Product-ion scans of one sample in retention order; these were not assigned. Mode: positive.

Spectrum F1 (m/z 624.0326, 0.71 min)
-----
393.9684   6
475.9889   6
477.9884   9
540.0043   20
558.0156   6
622.0273   100
-----

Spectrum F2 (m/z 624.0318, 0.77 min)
-----
393.9664   4
415.9723   4
475.9918   7
477.9866   8
540.0032   15
558.0140   7
622.0289   100
-----

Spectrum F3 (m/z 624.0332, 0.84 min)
-----
477.9876   7
540.0038   16
558.0140   6
622.0295   100
-----

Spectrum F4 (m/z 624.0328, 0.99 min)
-----
393.9690   5
413.9758   5
475.9876   6
477.9866   9
540.0054   19
558.0135   8
622.0286   100
-----

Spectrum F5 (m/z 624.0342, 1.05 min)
-----
393.9683   5
455.9844   5
475.9925   4
540.0035   17
558.0117   7
622.0291   100
-----

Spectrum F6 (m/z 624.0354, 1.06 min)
-----
393.9686   5
477.9859   7
540.0074   22
558.0104   5
622.0285   100
624.0391   4
-----

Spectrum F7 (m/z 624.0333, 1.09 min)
-----
393.9706   4
475.9888   5
477.9868   10
540.0039   19
558.0132   5
622.0297   100
-----

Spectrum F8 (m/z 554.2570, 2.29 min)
-----
124.1115   19
125.1166   5
175.0397   8
278.1369   13
554.2594   100
-----

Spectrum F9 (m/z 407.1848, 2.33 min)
-----
349.1824   17
359.2397   5
407.1868   100
-----

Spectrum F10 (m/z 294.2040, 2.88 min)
-----
91.0549   10
93.0694   12
110.0956   12
111.1002   5
121.1031   4
149.0981   4
294.2036   100
-----

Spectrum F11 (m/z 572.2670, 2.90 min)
-----
124.1112   66
125.1142   6
127.0381   6
187.0566   8
219.1004   14
287.0510   8
324.2142   100
325.2160   18
326.2158   6
486.2645   5
528.2727   8
570.2466   6
572.2681   58
-----

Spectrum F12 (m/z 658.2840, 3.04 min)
-----
91.0542   3
124.1112   45
125.1181   4
137.0582   3
337.1106   4
658.2869   100
-----

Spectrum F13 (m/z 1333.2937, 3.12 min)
-----
287.0529   100
288.0547   14
535.1074   7
667.1476   14
668.1516   6
-----

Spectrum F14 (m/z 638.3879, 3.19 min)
-----
96.0798   4
124.1114   100
125.1142   17
142.1222   7
147.1207   4
171.0628   5
238.1388   4
458.3254   9
459.3280   5
460.3399   9
461.3399   5
468.2556   22
469.2635   7
470.2654   4
476.3310   6
636.2982   33
638.3903   25
-----

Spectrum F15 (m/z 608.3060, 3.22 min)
-----
96.0814   3
124.1119   75
125.1151   9
137.0977   3
165.0892   4
468.2584   16
469.2592   7
606.2855   5
608.3051   100
-----

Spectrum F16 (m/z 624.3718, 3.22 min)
-----
110.0962   15
393.9671   9
444.3109   9
477.9912   7
540.0051   14
558.0154   4
622.0281   100
-----

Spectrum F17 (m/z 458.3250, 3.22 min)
-----
124.1116   24
125.1146   4
142.1216   19
143.1248   5
238.1410   5
239.1476   10
458.3241   100
-----

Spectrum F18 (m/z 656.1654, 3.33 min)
-----
119.0482   10
124.1096   10
147.0421   10
175.0367   53
176.0404   6
207.0636   100
208.0673   26
271.0568   7
287.0533   5
299.0536   8
308.1873   5
311.0550   6
312.0576   6
329.0633   19
353.0573   10
413.0894   11
431.0928   7
-----

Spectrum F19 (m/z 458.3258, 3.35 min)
-----
124.1124   35
125.1148   6
142.1213   19
143.1245   2
238.1407   7
239.1497   8
266.1736   13
267.1728   4
458.3253   100
-----

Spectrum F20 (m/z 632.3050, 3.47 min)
-----
124.1115   100
125.1140   10
147.0433   7
468.2571   16
632.3054   93
-----

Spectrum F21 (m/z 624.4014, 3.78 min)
-----
96.0827   7
124.1117   100
125.1143   11
142.1213   10
238.1417   12
239.1470   7
393.9676   4
442.3262   17
443.3346   6
444.3442   26
445.3482   7
446.3406   4
455.9864   4
460.3378   11
461.3433   5
475.9933   6
477.9909   7
540.0022   13
541.0079   5
558.0146   5
622.0283   90
622.3934   50
624.3992   7
-----

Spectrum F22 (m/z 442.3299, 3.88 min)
-----
124.1104   23
125.1134   10
142.1220   22
238.1421   5
239.1490   10
442.3294   100
-----

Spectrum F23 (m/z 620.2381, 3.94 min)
-----
124.1136   10
177.0507   10
269.9340   13
287.9421   11
289.9392   11
291.9407   12
305.0987   10
331.9494   13
351.9580   10
393.9685   37
413.9751   14
415.9695   22
455.9825   23
457.9819   9
475.9947   21
477.9866   31
487.2323   10
540.0063   100
541.0084   14
558.0168   34
559.0189   10
-----

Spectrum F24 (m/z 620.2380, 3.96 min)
-----
177.0523   19
268.9855   10
289.9380   10
290.0137   10
331.9535   21
351.9584   16
373.9654   11
393.9662   19
395.9665   9
413.9810   27
415.9748   13
444.3564   11
455.9859   37
475.9943   37
477.9880   40
478.9783   12
505.2520   13
519.9987   15
540.0015   100
541.0098   11
558.0151   49
-----

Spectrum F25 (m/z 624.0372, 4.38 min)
-----
393.9684   5
475.9924   4
477.9862   5
540.0063   14
558.0153   6
622.0292   100
-----

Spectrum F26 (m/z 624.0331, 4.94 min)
-----
393.9684   5
455.9888   5
475.9890   5
477.9859   8
540.0068   11
558.0117   8
622.0279   100
624.0278   5
-----

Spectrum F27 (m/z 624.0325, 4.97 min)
-----
393.9698   5
413.9727   5
415.9719   6
455.9853   6
475.9904   7
477.9859   10
540.0047   17
558.0141   6
622.0297   100
-----

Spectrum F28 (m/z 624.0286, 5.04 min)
-----
393.9665   5
477.9868   6
540.0026   17
558.0142   5
622.0287   100
-----

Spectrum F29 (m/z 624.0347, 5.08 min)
-----
393.9712   5
455.9865   4
475.9917   4
477.9850   6
540.0050   13
558.0119   5
622.0282   100
-----

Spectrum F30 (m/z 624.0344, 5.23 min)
-----
477.9854   5
540.0055   15
558.0175   5
622.0291   100
-----

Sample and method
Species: Capsicum annuum
Mass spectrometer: maXis
Method: maXis QTOF, C18, positive mode
Material: stem
Data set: 3D Nightshade MaXis
MassIVE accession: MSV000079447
